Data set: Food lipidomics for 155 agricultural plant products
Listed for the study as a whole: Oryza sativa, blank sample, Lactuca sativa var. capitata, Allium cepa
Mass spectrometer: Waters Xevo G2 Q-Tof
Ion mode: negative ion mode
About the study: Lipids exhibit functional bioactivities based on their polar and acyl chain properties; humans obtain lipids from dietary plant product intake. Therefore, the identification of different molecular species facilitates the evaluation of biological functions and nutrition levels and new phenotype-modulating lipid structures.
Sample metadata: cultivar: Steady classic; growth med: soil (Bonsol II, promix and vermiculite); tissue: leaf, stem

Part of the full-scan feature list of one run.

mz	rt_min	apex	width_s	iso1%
320.711	12.21	1.7e2	2	-
755.432	12.21	1.9e2	4	-
127.051	12.21	2.8e2	3	-
150.064	12.21	2.5e2	2	-
694.446	12.22	3.1e2	2	-
139.008	12.22	2.7e2	3	-
758.468	12.23	3.1e2	2	-
134.039	12.23	2.5e2	2	-
670.444	12.23	2.2e2	2	-
756.446	12.23	2.1e2	2	-
107.025	12.23	1.9e2	3	-
485.275	12.24	2.6e2	3	-
106.040	12.24	1.8e2	2	-
324.715	12.24	2.4e2	3	-
670.453	12.25	3.4e2	2	-
123.055	12.25	2.3e2	2	-
158.974	12.25	1.8e2	2	-
729.435	12.25	1.9e2	2	-
734.460	12.25	1.6e2	2	-
144.880	12.26	4.7e2	3	-
756.449	12.28	2.8e2	1	-
322.721	12.28	2.6e2	4	-
187.940	12.29	1.8e2	2	-
691.432	12.29	3.0e2	2	-
769.426	12.29	1.5e2	4	-
113.002	12.30	1.8e2	2	-
195.810	12.30	1.7e2	3	-
669.453	12.31	6.0e2	7	-
672.457	12.31	4.9e2	2	-
139.008	12.31	2.0e2	1	-
142.882	12.31	3.7e2	2	-
698.490	12.31	2.2e2	2	-
753.416	12.31	1.8e2	2	-
110.041	12.31	1.5e2	2	-
137.027	12.32	3.7e2	2	-
137.010	12.32	1.6e2	2	-
231.937	12.33	3.7e2	1	-
791.416	12.33	3.0e2	4	-
120.058	12.33	1.6e2	1	-
694.460	12.33	6.9e2	2	-
672.468	12.33	6.9e2	4	-
144.886	12.33	2.8e2	2	-
322.715	12.33	2.0e2	5	-
197.808	12.34	2.9e2	3	-
106.043	12.34	1.7e2	2	-
696.474	12.34	5.5e2	2	-
670.454	12.34	3.0e2	1	-
780.435	12.34	2.8e2	2	-
691.430	12.35	2.1e2	3	-
699.501	12.35	1.5e2	4	-
320.713	12.36	6.6e2	3	-
734.460	12.36	3.7e2	1	-
756.449	12.37	2.6e2	3	-
146.966	12.37	2.7e2	3	-
769.432	12.38	2.1e2	1	-
672.477	12.39	3.8e2	1	-
734.466	12.39	2.4e2	2	-
110.029	12.39	1.8e2	2	-
697.469	12.39	3.7e2	2	-
134.033	12.39	2.0e2	1	-
197.810	12.39	1.8e2	1	-
669.450	12.40	5.1e2	2	-
144.878	12.41	2.4e2	1	-
106.038	12.41	1.9e2	2	-
187.944	12.41	2.8e2	3	-
698.492	12.42	2.5e2	4	-
673.479	12.42	2.8e2	9	-
937.538	12.42	2.2e2	2	-
123.058	12.43	3.1e2	1	-
195.809	12.43	1.6e2	2	-
697.485	12.45	5.3e2	2	-
691.429	12.46	3.2e2	1	-
127.050	12.47	2.1e2	1	-
197.810	12.47	2.7e2	2	-
142.886	12.48	3.4e2	1	-
778.427	12.48	1.7e2	5	-
697.465	12.48	6.2e2	2	-
160.843	12.48	1.9e2	2	-
146.965	12.49	2.4e2	2	-
123.058	12.49	2.3e2	4	-
195.809	12.49	1.8e2	1	-
146.972	12.50	3.6e2	1	-
322.716	12.50	3.3e2	2	-
780.454	12.50	2.3e2	2	-
134.037	12.50	1.5e2	4	-
670.452	12.51	4.7e2	2	-
139.001	12.52	2.0e2	1	-
696.478	12.52	3.4e2	2	-
729.419	12.52	2.0e2	1	-
697.475	12.52	5.5e2	3	-
756.442	12.53	3.1e2	1	-
142.885	12.53	2.0e2	3	-
324.720	12.54	2.0e2	1	-
137.013	12.54	1.6e2	1	-
673.466	12.54	2.4e2	2	50
698.486	12.54	1.9e2	2	-
127.050	12.54	3.8e2	1	-
144.877	12.54	3.5e2	1	-
691.434	12.55	2.6e2	2	-
146.882	12.55	2.2e2	1	-
181.939	12.55	1.8e2	1	-
100.934	12.56	1.6e2	1	-
318.718	12.56	1.7e2	3	-
130.040	12.56	1.5e2	4	-
780.455	12.57	1.5e2	2	-
137.011	12.58	2.6e2	2	-
729.424	12.58	2.5e2	2	-
134.036	12.58	1.8e2	3	-
692.427	12.58	1.8e2	2	-
144.883	12.59	2.9e2	7	-
146.964	12.59	2.4e2	2	-
106.042	12.59	1.8e2	5	-
142.882	12.59	4.2e2	1	-
148.052	12.59	2.3e2	1	-
735.476	12.59	1.6e2	2	-
697.484	12.59	4.8e2	4	-
756.466	12.59	2.3e2	1	-
151.054	12.59	1.5e2	2	-
756.451	12.61	3.1e2	1	-
691.441	12.61	2.3e2	1	-
127.054	12.61	2.0e2	1	-
322.713	12.62	3.6e2	2	-
793.444	12.62	2.0e2	1	-
158.980	12.62	2.0e2	3	-
757.443	12.63	1.7e2	1	-
755.428	12.63	2.2e2	3	-
124.052	12.64	2.6e2	1	-
813.390	12.64	2.2e2	2	-
123.058	12.64	2.2e2	3	-
137.036	12.64	2.6e2	1	-
729.425	12.65	2.1e2	3	-
756.437	12.65	3.1e2	3	-
142.883	12.66	2.9e2	2	-
829.406	12.66	2.1e2	1	-
216.914	12.67	2.6e2	1	-
782.450	12.67	1.6e2	1	-
673.487	12.68	2.6e2	3	-
763.454	12.68	2.1e2	1	-
769.438	12.68	3.3e2	2	-
123.056	12.68	3.2e2	2	-
670.444	12.68	3.0e2	2	-
692.435	12.68	1.9e2	4	-
697.476	12.69	6.6e2	5	-
219.848	12.69	2.2e2	2	-
134.037	12.69	2.0e2	3	-
124.049	12.69	1.8e2	2	-
692.424	12.72	3.7e2	2	-
197.810	12.72	1.7e2	3	-
231.930	12.72	1.6e2	2	-
815.397	12.72	2.6e2	2	-
767.430	12.72	2.1e2	3	-
770.436	12.72	2.0e2	3	-
739.447	12.73	2.0e2	5	-
127.051	12.73	1.8e2	4	-
109.044	12.73	5.2e2	2	-
813.407	12.73	3.9e2	2	-
698.481	12.73	3.2e2	2	-
322.716	12.73	2.2e2	4	-
769.429	12.74	2.8e2	3	-
146.968	12.74	1.6e2	1	-
201.958	12.74	1.5e2	6	-
150.071	12.74	1.7e2	1	-
187.945	12.75	4.8e2	2	-
791.414	12.75	3.8e2	7	-
320.718	12.75	3.5e2	4	-
174.960	12.75	2.0e2	2	-
160.845	12.75	1.7e2	2	-
124.052	12.75	2.2e2	2	-
318.718	12.76	2.1e2	3	-
770.411	12.76	4.5e2	2	-
134.043	12.76	2.5e2	2	-
180.926	12.76	2.0e2	2	-
219.846	12.76	1.8e2	2	-
793.438	12.77	6.8e2	2	-
148.053	12.77	2.2e2	5	-
137.011	12.78	2.2e2	1	-
134.035	12.78	1.9e2	3	-
699.495	12.78	2.9e2	2	-
697.487	12.79	6.4e2	1	-
142.882	12.80	3.6e2	2	-
134.040	12.80	1.8e2	2	-
769.437	12.80	3.7e2	2	-
221.844	12.80	2.4e2	2	-
673.474	12.80	3.4e2	3	-
670.451	12.82	5.3e2	7	-
187.944	12.82	1.9e2	3	-
324.711	12.82	1.6e2	2	-
694.452	12.83	7.1e2	6	-
691.437	12.83	4.4e2	4	-
197.810	12.83	1.9e2	3	-
793.421	12.83	2.9e2	3	-
134.865	12.83	1.6e2	3	-
146.941	12.83	3.0e2	2	-
180.924	12.84	1.6e2	2	-
673.479	12.85	3.2e2	3	-
182.923	12.85	1.7e2	3	-
769.443	12.86	1.6e2	2	-
113.000	12.87	1.8e2	2	-
180.918	12.88	3.5e2	2	-
692.451	12.88	3.4e2	2	-
